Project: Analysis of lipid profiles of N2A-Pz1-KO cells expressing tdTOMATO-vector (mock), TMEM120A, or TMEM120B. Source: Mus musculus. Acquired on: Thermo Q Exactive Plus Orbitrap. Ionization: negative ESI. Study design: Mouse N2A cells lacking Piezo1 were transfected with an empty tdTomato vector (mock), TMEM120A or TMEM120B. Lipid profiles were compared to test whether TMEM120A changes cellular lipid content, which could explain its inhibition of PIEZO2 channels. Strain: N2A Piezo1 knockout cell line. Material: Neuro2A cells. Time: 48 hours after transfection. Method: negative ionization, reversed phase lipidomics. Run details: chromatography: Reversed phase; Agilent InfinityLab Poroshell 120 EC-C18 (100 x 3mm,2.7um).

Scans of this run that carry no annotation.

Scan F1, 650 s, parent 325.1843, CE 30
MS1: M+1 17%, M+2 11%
97.033/1.4 | 183.012/2.6
279.866/1.8 | 325.185/100.0

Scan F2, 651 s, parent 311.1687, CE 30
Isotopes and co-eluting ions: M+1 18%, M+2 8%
58.005/1.5 | 97.031/5.7
137.111/1.4 | 166.101/1.8
183.012/3.1 | 253.218/1.5
277.217/1.6 | 311.169/100.0

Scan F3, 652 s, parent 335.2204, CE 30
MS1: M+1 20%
59.014/11.1 | 97.030/2.0
253.217/100.0 | 335.220/15.6

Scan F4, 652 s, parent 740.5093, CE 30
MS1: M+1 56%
59.014/18.0 | 88.054/5.7
97.031/9.2 | 134.020/6.9
217.144/100.0 | 223.092/6.6
554.042/6.1 | 666.469/19.9
713.960/7.8

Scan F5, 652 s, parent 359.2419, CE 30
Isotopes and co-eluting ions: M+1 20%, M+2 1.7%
59.014/4.2 | 97.032/5.0
105.017/89.7 | 253.217/100.0
254.221/7.6 | 277.218/13.7
336.326/3.7

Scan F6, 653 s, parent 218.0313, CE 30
59.014/1.2 | 86.011/1.3
87.007/2.3 | 97.030/1.5
108.138/0.7 | 158.012/1.2
200.021/2.4 | 218.031/100.0

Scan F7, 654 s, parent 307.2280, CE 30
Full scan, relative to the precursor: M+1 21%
97.032/0.6 | 175.021/1.7
213.150/0.5 | 259.085/0.6
288.168/0.6 | 289.032/1.0
307.228/100.0

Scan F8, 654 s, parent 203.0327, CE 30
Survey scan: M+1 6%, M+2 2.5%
59.014/4.6 | 97.031/1.4
121.030/100.0 | 203.035/4.9

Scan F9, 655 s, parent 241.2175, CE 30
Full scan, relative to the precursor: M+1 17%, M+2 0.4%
241.166/0.5 | 241.178/0.6
241.217/100.0 | 241.269/0.5

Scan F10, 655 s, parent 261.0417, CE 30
72.095/19.2 | 97.028/6.6
97.033/4.3 | 121.030/23.0
129.021/35.5 | 130.017/100.0
131.014/31.7 | 217.035/29.3
218.031/13.2 | 243.032/23.7
261.042/45.8

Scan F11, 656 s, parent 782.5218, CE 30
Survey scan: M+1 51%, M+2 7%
59.014/14.4 | 97.029/14.4
175.181/8.4 | 245.176/100.0
255.233/47.8 | 271.737/10.0
294.251/9.7 | 392.003/8.5
512.237/9.3 | 708.484/29.3
775.361/9.3

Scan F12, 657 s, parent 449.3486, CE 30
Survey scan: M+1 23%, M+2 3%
59.014/100.0 | 97.030/1.6
115.899/1.0 | 121.029/3.5
141.016/1.5 | 203.033/5.2
358.076/1.0 | 389.331/1.3

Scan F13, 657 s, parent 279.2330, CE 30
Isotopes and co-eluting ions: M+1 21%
261.223/0.6 | 279.233/100.0

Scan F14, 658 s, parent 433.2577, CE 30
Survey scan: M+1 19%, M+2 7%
59.014/66.7 | 97.029/34.0
105.017/51.5 | 283.243/87.1
327.233/100.0

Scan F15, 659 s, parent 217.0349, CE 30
59.014/48.3 | 86.010/1.8
97.026/2.0 | 97.032/3.7
121.029/2.1 | 174.993/20.8
217.035/100.0

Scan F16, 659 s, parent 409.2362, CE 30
59.014/18.0 | 71.946/33.9
97.028/9.9 | 105.017/36.3
127.891/4.4 | 152.996/5.4
225.191/5.6 | 229.198/6.2
259.244/7.2 | 283.244/26.7
303.233/100.0 | 304.235/10.1
305.146/5.7 | 327.232/47.3
376.862/4.4 | 387.830/4.5
394.688/4.9 | 409.237/16.4

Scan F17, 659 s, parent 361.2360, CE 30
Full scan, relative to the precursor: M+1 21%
59.014/10.9 | 279.233/100.0
361.236/13.4

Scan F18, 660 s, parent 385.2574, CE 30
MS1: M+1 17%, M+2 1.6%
59.014/10.6 | 84.078/1.2
97.030/1.7 | 97.968/1.0
104.021/7.6 | 105.017/80.7
121.029/1.6 | 163.150/1.3
205.197/1.3 | 259.243/5.8
279.200/1.0 | 279.233/100.0
280.236/9.4 | 303.233/61.3
303.268/1.3 | 380.020/1.0

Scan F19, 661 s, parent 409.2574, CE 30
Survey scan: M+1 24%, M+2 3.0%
59.014/8.8 | 77.962/1.5
97.027/1.8 | 97.032/3.1
104.021/4.8 | 105.017/35.2
122.061/1.5 | 152.996/2.0
168.842/1.6 | 205.197/2.8
225.937/1.5 | 229.196/3.5
259.243/9.7 | 279.233/3.2
283.242/9.4 | 297.172/2.0
303.197/1.6 | 303.233/100.0
303.269/2.6 | 304.237/12.7
327.233/15.0

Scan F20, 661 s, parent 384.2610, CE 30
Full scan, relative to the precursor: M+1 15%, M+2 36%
61.988/1.4 | 78.971/1.3
97.029/2.5 | 97.034/1.6
103.025/2.7 | 104.021/82.9
157.199/1.5 | 164.980/1.9
279.209/1.3 | 279.233/100.0
279.279/2.1 | 280.237/2.7

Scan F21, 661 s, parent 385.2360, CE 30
59.014/8.6 | 97.029/2.4
104.021/6.8 | 105.017/79.9
259.243/4.3 | 279.233/100.0
280.237/9.2 | 303.197/1.4
303.233/49.1 | 303.269/1.2
385.236/7.5

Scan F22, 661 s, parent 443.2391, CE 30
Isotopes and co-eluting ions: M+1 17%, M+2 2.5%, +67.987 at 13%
59.014/30.4 | 72.017/1.5
72.034/8.4 | 97.031/2.9
131.996/1.3 | 138.988/3.6
141.017/20.2 | 163.953/1.4
210.179/1.7 | 266.157/1.4
279.233/100.0 | 303.234/4.9
361.196/2.1 | 361.236/53.6

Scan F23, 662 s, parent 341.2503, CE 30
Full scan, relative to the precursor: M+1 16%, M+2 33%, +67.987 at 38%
59.014/1.5 | 97.029/1.1
279.233/100.0 | 280.236/5.1

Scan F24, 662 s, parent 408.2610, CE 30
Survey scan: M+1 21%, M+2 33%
59.014/4.3 | 71.892/19.9
97.027/3.3 | 97.032/5.5
104.021/37.8 | 118.961/3.1
143.084/2.5 | 159.042/2.5
191.082/2.6 | 259.244/5.6
303.233/100.0 | 304.237/3.2

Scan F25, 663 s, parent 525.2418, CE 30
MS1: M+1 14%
59.014/29.7 | 97.031/27.6
124.928/4.8 | 141.017/33.6
201.099/5.7 | 205.978/5.3
279.233/100.0 | 304.860/4.8
313.047/5.2 | 361.236/71.6
363.445/5.6

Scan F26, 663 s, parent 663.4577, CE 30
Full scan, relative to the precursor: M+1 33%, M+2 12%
59.014/6.8 | 79.081/3.3
97.031/5.5 | 117.110/3.6
178.794/3.8 | 201.008/3.5
279.233/100.0 | 361.235/35.6
397.672/3.5 | 581.458/16.9
624.906/4.2

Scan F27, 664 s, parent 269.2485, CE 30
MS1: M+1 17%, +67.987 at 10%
59.014/2.0 | 97.026/2.4
97.033/3.9 | 148.042/1.4
235.917/1.3 | 269.249/100.0

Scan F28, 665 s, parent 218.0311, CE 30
59.014/1.4 | 86.010/2.0
87.007/2.9 | 97.034/2.4
141.095/1.1 | 161.005/1.2
167.192/1.2 | 200.021/2.4
209.254/1.1 | 218.031/100.0

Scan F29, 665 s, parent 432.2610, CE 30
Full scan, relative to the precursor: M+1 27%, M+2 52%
59.014/60.5 | 97.028/57.2
104.021/70.8 | 279.234/34.6
283.244/65.2 | 327.233/100.0

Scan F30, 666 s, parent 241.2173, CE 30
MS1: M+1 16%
59.014/0.6 | 241.217/100.0

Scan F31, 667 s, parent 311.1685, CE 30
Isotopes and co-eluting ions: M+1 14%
70.735/1.3 | 72.806/4.8
72.811/2.2 | 144.548/1.3
183.012/2.8 | 231.618/1.3
311.169/100.0

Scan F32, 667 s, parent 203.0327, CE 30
59.014/4.5 | 97.033/1.6
121.030/100.0 | 203.035/3.2

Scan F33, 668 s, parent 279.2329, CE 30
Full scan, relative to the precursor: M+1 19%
279.233/100.0 | 279.296/0.6

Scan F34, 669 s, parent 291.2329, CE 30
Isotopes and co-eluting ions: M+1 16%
59.014/12.1 | 61.988/4.0
72.037/19.2 | 85.982/2.9
97.032/6.6 | 127.001/10.1
141.017/5.9 | 247.245/3.6
277.691/3.0 | 285.814/3.2
291.233/100.0

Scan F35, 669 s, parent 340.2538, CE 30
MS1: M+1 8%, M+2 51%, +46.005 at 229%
97.029/7.0 | 140.830/3.2
151.159/3.4 | 279.233/100.0
279.263/5.2

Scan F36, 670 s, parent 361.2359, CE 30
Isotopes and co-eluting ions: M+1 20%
59.014/11.1 | 279.233/100.0
361.236/16.0

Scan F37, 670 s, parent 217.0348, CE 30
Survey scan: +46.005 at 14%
59.014/59.6 | 86.010/2.7
97.027/2.5 | 97.032/4.3
100.967/1.9 | 121.029/3.5
132.982/3.1 | 156.921/2.1
174.993/26.2 | 217.035/100.0

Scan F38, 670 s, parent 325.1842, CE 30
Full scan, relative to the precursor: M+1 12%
59.014/5.0 | 63.977/1.4
97.031/2.6 | 124.087/1.3
183.012/3.6 | 279.233/4.6
325.185/100.0

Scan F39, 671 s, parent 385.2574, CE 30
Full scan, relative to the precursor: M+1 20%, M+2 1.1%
59.014/7.3 | 97.032/1.9
104.021/7.5 | 105.017/83.9
259.243/4.0 | 279.233/100.0
279.278/1.7 | 280.236/9.2
303.233/40.2

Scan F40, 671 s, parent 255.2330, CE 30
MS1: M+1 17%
72.547/1.3 | 129.056/0.8
255.233/100.0

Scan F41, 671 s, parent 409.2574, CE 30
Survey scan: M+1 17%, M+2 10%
59.014/4.7 | 97.029/17.5
105.017/38.4 | 152.996/4.6
200.140/3.6 | 226.046/4.2
259.243/3.6 | 283.243/7.3
303.233/100.0 | 304.236/8.5
327.233/6.5 | 399.437/3.8

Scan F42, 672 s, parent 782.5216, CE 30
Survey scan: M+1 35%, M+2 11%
59.014/16.7 | 97.030/13.5
183.962/6.2 | 217.145/100.0
245.176/28.5 | 255.234/9.6
267.209/6.2 | 283.264/34.4
342.252/6.3 | 350.875/6.5
474.733/6.2 | 594.036/7.1
708.484/27.8

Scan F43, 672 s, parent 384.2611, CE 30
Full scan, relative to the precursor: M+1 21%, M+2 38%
91.903/2.1 | 97.027/3.3
97.033/4.3 | 104.021/82.4
279.233/100.0 | 280.236/3.0
308.971/2.4 | 319.883/2.6
347.353/2.4

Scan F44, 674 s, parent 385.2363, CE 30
59.014/8.1 | 97.032/4.7
104.021/7.0 | 105.017/83.0
119.967/1.9 | 143.055/1.8
220.939/2.2 | 259.242/1.8
279.233/100.0 | 280.238/9.4
303.233/42.0 | 385.239/5.6

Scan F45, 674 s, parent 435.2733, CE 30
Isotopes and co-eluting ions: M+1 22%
69.883/13.2 | 79.027/11.3
84.000/10.8 | 97.028/16.0
105.017/46.3 | 121.030/16.1
152.995/24.3 | 192.991/11.6
329.249/100.0 | 396.448/12.3

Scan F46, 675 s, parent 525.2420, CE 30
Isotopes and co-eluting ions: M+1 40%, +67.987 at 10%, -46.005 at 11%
59.014/38.2 | 67.926/10.8
97.028/13.7 | 141.017/36.3
187.809/10.8 | 279.234/100.0
282.848/12.3 | 361.238/66.7
406.004/12.1

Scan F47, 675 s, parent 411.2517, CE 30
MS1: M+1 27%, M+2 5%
59.014/21.4 | 61.926/3.4
85.114/4.3 | 97.031/8.6
131.002/4.4 | 182.096/5.2
265.750/4.1 | 279.233/10.2
285.260/12.8 | 329.249/100.0
411.255/19.1

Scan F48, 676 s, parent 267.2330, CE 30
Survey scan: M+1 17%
267.145/0.9 | 267.233/100.0
267.292/0.7

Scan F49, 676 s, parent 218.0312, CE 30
59.014/1.9 | 68.007/1.1
86.010/1.5 | 87.007/2.9
97.032/4.3 | 117.117/1.0
158.012/1.3 | 175.996/1.2
218.031/100.0

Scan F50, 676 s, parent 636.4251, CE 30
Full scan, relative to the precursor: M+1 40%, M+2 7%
59.014/8.5 | 97.031/8.7
182.886/5.0 | 235.208/5.4
309.890/5.4 | 337.311/100.0
562.388/23.9

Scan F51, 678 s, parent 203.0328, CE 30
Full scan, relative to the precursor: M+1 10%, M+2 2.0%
59.014/3.9 | 97.030/1.5
121.030/100.0 | 160.893/1.3
203.035/2.8
